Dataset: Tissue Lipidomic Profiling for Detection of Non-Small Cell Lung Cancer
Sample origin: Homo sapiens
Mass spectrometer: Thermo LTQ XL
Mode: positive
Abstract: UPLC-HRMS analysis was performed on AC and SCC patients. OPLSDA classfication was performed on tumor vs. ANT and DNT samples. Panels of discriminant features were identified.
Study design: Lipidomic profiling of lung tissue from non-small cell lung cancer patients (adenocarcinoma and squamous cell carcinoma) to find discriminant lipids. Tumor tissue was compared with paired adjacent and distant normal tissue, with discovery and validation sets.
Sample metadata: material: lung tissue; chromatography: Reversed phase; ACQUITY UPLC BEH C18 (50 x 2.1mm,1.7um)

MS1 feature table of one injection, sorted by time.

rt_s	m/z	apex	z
334	275.277	5.7e5	-
335	734.497	2.6e6	-
335	730.592	2.6e6	-
335	144.982	1.5e6	-
335	385.273	8.7e5	-
335	793.588	8.2e5	-
335	336.326	5.8e5	-
336	752.520	8.3e6	-
336	760.512	8.2e6	1
336	731.608	1.2e6	-
336	182.883	7.7e5	-
336	664.457	7.3e5	-
337	772.527	6.3e6	-
337	730.470	2.5e6	-
337	729.995	8.8e5	-
338	805.936	2.1e6	-
338	366.139	1.1e6	-
338	256.263	8.1e5	-
338	146.980	7.3e5	-
339	848.615	4.6e6	1
339	842.588	1.8e6	-
339	201.890	1.7e6	-
339	734.547	1.6e6	-
339	340.348	7.9e5	-
341	430.380	4.1e6	1
341	820.585	4.0e6	1
341	201.639	3.3e6	-
341	341.305	1.0e6	-
341	428.385	7.1e5	-
342	786.528	5.3e6	1
342	864.622	3.1e6	1
342	822.530	2.9e6	1
342	844.522	2.4e6	1
342	807.186	2.0e6	1
342	696.495	1.4e6	1
342	644.491	1.2e6	-
342	575.526	9.5e5	-
342	609.524	8.4e5	-
342	748.520	8.0e5	-
343	773.530	4.2e6	-
